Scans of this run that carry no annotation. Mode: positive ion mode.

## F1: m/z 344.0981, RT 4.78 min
strong (>30%): 139.0848 344.0969

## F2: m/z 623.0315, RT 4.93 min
strong (>30%): 393.9712 475.9941 477.9907 540.0071 558.0150 623.0312
medium (5-30%): 125.9910 269.9369 287.9488 289.9433 290.9279 329.9584 331.9533 333.9500 347.1072 351.9611 353.9547 413.9777 415.9733 455.9879 457.9842

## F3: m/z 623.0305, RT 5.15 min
strong (>30%): 331.9546 393.9701 455.9892 475.9944 477.9907 540.0072 558.0181 623.0313
medium (5-30%): 125.9904 168.0030 186.9629 248.9791 267.9414 269.9363 289.9435 290.9272 291.9389 309.9518 311.9479 329.9576 333.9485 349.9640 351.9603 373.9630 413.9766 415.9724 457.9840 541.0078

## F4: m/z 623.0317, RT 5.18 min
strong (>30%): 393.9707 455.9884 477.9905 540.0068 623.0323
medium (5-30%): 125.9916 269.9363 289.9427 290.9295 291.9395 311.9467 331.9546 351.9600 353.9564 413.9771 415.9740 475.9954 558.0163

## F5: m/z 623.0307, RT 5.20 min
strong (>30%): 393.9713 477.9901 540.0071 558.0162 623.0319
medium (5-30%): 125.9911 267.9414 269.9378 287.9493 289.9430 291.9387 309.9523 311.9485 331.9522 351.9596 413.9758 415.9720 455.9881 475.9940 541.0121

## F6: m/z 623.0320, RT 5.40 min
strong (>30%): 393.9709 475.9946 477.9908 540.0067 623.0316
medium (5-30%): 125.9913 269.9364 289.9431 290.9281 291.9395 331.9554 333.9482 351.9595 353.9552 413.9753 415.9743 455.9877 457.9840 541.0074 558.0198

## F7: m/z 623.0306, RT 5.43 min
strong (>30%): 331.9549 393.9703 475.9944 477.9892 540.0060 623.0310
medium (5-30%): 125.9911 186.9637 269.9377 287.9475 289.9441 290.9273 291.9401 333.9513 351.9605 353.9561 413.9763 415.9741 455.9871 457.9848 558.0163

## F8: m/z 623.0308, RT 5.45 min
strong (>30%): 393.9696 455.9883 475.9923 477.9893 540.0063 623.0306
medium (5-30%): 125.9907 269.9372 289.9435 290.9277 291.9401 331.9542 333.9490 351.9586 353.9530 413.9782 415.9709 558.0191

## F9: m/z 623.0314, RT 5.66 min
strong (>30%): 393.9702 455.9881 475.9940 477.9919 540.0071 558.0165 623.0320
medium (5-30%): 125.9913 269.9370 274.9333 287.9473 289.9449 291.9385 311.9498 329.9593 331.9542 351.9597 413.9763 415.9745 457.9848 541.0097

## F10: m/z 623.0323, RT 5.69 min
strong (>30%): 393.9706 475.9925 477.9899 540.0070 623.0319
medium (5-30%): 125.9909 269.9353 287.9472 289.9430 291.9380 331.9530 333.9499 351.9606 353.9564 373.9670 413.9771 415.9735 455.9872 558.0182

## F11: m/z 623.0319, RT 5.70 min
strong (>30%): 393.9710 477.9887 540.0067 623.0314
medium (5-30%): 125.9909 186.9631 269.9380 287.9473 289.9426 290.9268 311.9495 329.9599 331.9550 351.9594 353.9554 373.9663 413.9769 415.9724 455.9871 457.9844 475.9930 558.0167

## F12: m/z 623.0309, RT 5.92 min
strong (>30%): 393.9713 477.9911 540.0059 623.0325
medium (5-30%): 125.9908 269.9368 289.9418 290.9270 291.9376 331.9536 333.9514 351.9584 413.9770 415.9741 455.9882 457.9839 475.9934 541.0104 558.0168

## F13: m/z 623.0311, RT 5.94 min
strong (>30%): 393.9707 477.9903 540.0070 558.0166 623.0322
medium (5-30%): 125.9916 269.9370 289.9423 290.9274 291.9383 329.9578 331.9540 351.9606 353.9553 413.9769 415.9723 455.9883 475.9925

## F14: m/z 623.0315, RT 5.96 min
strong (>30%): 393.9712 477.9912 540.0076 623.0302
medium (5-30%): 125.9907 289.9446 290.9257 311.9484 329.9561 331.9545 333.9504 351.9605 353.9568 413.9774 415.9729 455.9862 475.9944 541.0101 558.0201

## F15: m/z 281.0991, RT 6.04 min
strong (>30%): 281.0994
medium (5-30%): 149.0234
weak (<5%): 123.1166

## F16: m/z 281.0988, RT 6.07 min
strong (>30%): 281.0993
medium (5-30%): 149.0235

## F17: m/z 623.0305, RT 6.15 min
strong (>30%): 331.9542 393.9710 477.9907 540.0074 558.0181 623.0322
medium (5-30%): 125.9910 269.9365 274.9327 289.9439 290.9283 291.9391 311.9475 329.9587 351.9601 373.9652 395.9693 413.9771 415.9736 455.9892 475.9943

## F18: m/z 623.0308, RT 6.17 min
strong (>30%): 393.9714 477.9904 540.0073 558.0178 623.0318
medium (5-30%): 125.9916 269.9371 287.9511 289.9438 291.9382 311.9468 331.9541 351.9607 413.9772 415.9725 455.9883 457.9835 475.9945

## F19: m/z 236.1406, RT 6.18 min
strong (>30%): 136.0523 142.1222 236.1412
medium (5-30%): 96.0207 124.1121 138.0492 143.1258
weak (<5%): 74.0599 81.0694 85.0646 86.0600 123.1164 137.0561

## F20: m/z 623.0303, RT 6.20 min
strong (>30%): 331.9535 393.9708 475.9931 477.9886 540.0062 623.0314
medium (5-30%): 125.9913 269.9373 289.9434 290.9265 291.9405 329.9565 333.9501 351.9605 353.9545 413.9763 415.9734 455.9868 457.9854 558.0159

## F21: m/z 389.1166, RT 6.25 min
strong (>30%): 389.1172
medium (5-30%): 139.0839 238.1046
weak (<5%): 157.0440

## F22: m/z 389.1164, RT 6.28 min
strong (>30%): 389.1171
medium (5-30%): 139.0839 238.1061
weak (<5%): 157.0421

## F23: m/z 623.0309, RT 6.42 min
strong (>30%): 393.9703 475.9945 477.9898 540.0066 623.0302
medium (5-30%): 125.9910 248.9815 269.9363 289.9433 291.9386 311.9484 331.9534 351.9597 413.9781 415.9725 455.9899 558.0168

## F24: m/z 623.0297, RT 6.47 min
strong (>30%): 393.9702 413.9758 475.9944 477.9888 540.0067 623.0308
medium (5-30%): 267.9403 269.9383 274.9311 289.9435 329.9590 331.9536 333.9504 349.9637 351.9609 395.9644 415.9734 455.9868 558.0190

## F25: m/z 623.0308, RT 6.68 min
strong (>30%): 393.9722 475.9951 477.9894 540.0060 558.0184 623.0320
medium (5-30%): 125.9904 267.9410 269.9377 287.9493 289.9430 290.9289 311.9482 331.9537 333.9472 351.9594 353.9552 413.9784 415.9727 455.9877 541.0093

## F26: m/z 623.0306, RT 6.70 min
strong (>30%): 393.9713 475.9923 477.9893 540.0060 558.0163 623.0320
medium (5-30%): 125.9915 229.9223 269.9361 287.9478 289.9444 331.9512 351.9591 413.9773 415.9738 455.9875 457.9837 541.0069

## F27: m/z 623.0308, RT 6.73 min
strong (>30%): 393.9708 475.9956 477.9908 540.0063 623.0306
medium (5-30%): 125.9903 186.9623 248.9796 269.9370 289.9433 290.9283 291.9377 311.9490 331.9550 333.9490 351.9582 395.9667 413.9769 415.9722 455.9891 541.0096 558.0178

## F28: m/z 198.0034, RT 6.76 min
strong (>30%): 182.9803 198.0039
medium (5-30%): 183.9832 184.9763

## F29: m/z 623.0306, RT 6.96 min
strong (>30%): 393.9692 477.9908 540.0063 558.0175 623.0326
medium (5-30%): 125.9920 269.9380 289.9451 290.9264 311.9492 329.9569 331.9543 333.9514 351.9607 353.9568 373.9625 413.9777 415.9738 455.9865 475.9933 541.0082

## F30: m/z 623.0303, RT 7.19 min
strong (>30%): 393.9711 455.9893 477.9896 540.0068 623.0314
medium (5-30%): 125.9902 269.9356 289.9427 290.9277 311.9482 329.9573 331.9548 351.9599 413.9775 415.9711 475.9943 558.0185

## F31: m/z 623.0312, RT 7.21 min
strong (>30%): 393.9700 455.9876 477.9908 540.0079 623.0311
medium (5-30%): 125.9909 269.9373 289.9447 290.9265 331.9537 333.9484 351.9608 353.9553 413.9752 415.9741 475.9944 558.0160

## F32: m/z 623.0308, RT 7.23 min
strong (>30%): 393.9713 455.9887 475.9946 477.9899 540.0068 623.0312
medium (5-30%): 287.9473 289.9432 329.9591 331.9546 351.9611 353.9564 373.9623 413.9774 415.9731 541.0060 558.0178

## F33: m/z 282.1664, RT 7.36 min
strong (>30%): 282.1671
medium (5-30%): 281.0982 281.1716

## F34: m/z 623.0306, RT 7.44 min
strong (>30%): 393.9706 413.9760 475.9952 477.9899 540.0064 623.0314
medium (5-30%): 125.9907 269.9357 289.9422 290.9260 291.9386 311.9486 329.9589 331.9550 351.9589 415.9722 455.9883 558.0196

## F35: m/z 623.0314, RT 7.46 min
strong (>30%): 393.9699 477.9901 540.0054 623.0322
medium (5-30%): 125.9908 269.9346 289.9414 290.9311 291.9394 331.9535 351.9572 413.9753 415.9719 455.9865 475.9950 558.0165

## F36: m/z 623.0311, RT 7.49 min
strong (>30%): 393.9709 477.9903 540.0065 558.0182 623.0311
medium (5-30%): 125.9910 248.9787 269.9367 289.9427 290.9264 329.9550 331.9532 333.9476 351.9599 353.9569 391.9730 413.9756 415.9715 455.9864 457.9849 475.9930

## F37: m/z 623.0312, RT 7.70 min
strong (>30%): 477.9896 540.0069 623.0300
medium (5-30%): 125.9907 269.9372 289.9422 331.9532 351.9602 393.9713 413.9769 415.9724 455.9852 475.9933 558.0162

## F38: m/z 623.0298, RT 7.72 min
strong (>30%): 393.9711 455.9881 477.9893 540.0056 558.0153 623.0308
medium (5-30%): 125.9908 269.9370 289.9422 290.9283 331.9528 351.9585 413.9772 415.9732 475.9925 541.0084

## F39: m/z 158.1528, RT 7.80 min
strong (>30%): 158.1535
medium (5-30%): 102.0912

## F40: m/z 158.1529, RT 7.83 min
strong (>30%): 158.1532
medium (5-30%): 102.0909

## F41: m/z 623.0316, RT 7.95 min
strong (>30%): 393.9710 477.9877 540.0059 623.0309
medium (5-30%): 125.9904 249.0654 289.9417 290.9267 291.9388 331.9534 333.9474 351.9583 367.1375 413.9760 415.9752 455.9854 475.9933 558.0170

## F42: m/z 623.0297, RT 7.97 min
strong (>30%): 393.9703 475.9931 477.9890 540.0072 623.0309
medium (5-30%): 125.9901 251.0243 331.9547 351.9591 367.1362 413.9765 415.9727 455.9870 558.0161

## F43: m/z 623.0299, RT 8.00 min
strong (>30%): 393.9707 477.9894 540.0063 623.0312
medium (5-30%): 125.9914 249.0672 251.0266 269.9379 289.9428 290.9277 331.9541 351.9594 367.1373 373.9642 413.9774 415.9727 455.9892 475.9951 558.0167

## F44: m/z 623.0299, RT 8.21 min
strong (>30%): 393.9715 455.9864 477.9909 540.0063 558.0170 623.0307
medium (5-30%): 125.9911 269.9372 289.9435 331.9537 351.9595 373.9624 413.9758 415.9725 475.9936

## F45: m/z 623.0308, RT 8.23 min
strong (>30%): 393.9709 477.9884 540.0064 623.0309
medium (5-30%): 125.9914 269.9364 289.9423 290.9266 331.9544 351.9589 353.9573 373.9660 413.9768 415.9706 455.9883 475.9963 558.0167

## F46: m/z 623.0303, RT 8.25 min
strong (>30%): 393.9707 477.9908 540.0060 623.0320
medium (5-30%): 186.9616 267.9403 269.9359 289.9432 291.9395 311.9478 331.9526 351.9595 413.9771 415.9727 455.9866 475.9937 558.0162

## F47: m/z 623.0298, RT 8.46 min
strong (>30%): 393.9692 477.9890 540.0059 623.0302
medium (5-30%): 125.9904 287.9472 289.9427 291.9376 331.9528 351.9604 413.9760 415.9724 455.9873 475.9923 541.0069 558.0179

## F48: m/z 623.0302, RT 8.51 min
strong (>30%): 393.9699 455.9886 475.9943 477.9903 540.0082 623.0310
medium (5-30%): 125.9915 269.9374 289.9433 291.9366 309.9511 329.9579 331.9541 351.9610 353.9531 373.9635 413.9756 415.9714 558.0178

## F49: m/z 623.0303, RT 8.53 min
strong (>30%): 393.9708 455.9861 475.9955 477.9901 540.0066 623.0315
medium (5-30%): 125.9909 289.9432 291.9391 331.9546 351.9596 353.9551 413.9766 415.9734 558.0185

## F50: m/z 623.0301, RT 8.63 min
strong (>30%): 393.9712 477.9893 540.0060 623.0299
medium (5-30%): 125.9908 186.9621 269.9358 287.9467 289.9440 290.9282 291.9392 331.9544 351.9581 413.9777 415.9720 455.9872 475.9930 558.0140

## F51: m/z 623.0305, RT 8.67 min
strong (>30%): 393.9699 477.9905 540.0067 623.0314
medium (5-30%): 125.9907 269.9371 289.9424 331.9529 333.9500 351.9613 353.9556 413.9771 415.9728 455.9866 475.9951 558.0165

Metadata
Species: Burkholderia cenocepacia
Acquired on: impact II
Run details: extract: ethyl acetate; strain: J2315; medium: M9 minimal medium; method: positive mode, impact II
Project: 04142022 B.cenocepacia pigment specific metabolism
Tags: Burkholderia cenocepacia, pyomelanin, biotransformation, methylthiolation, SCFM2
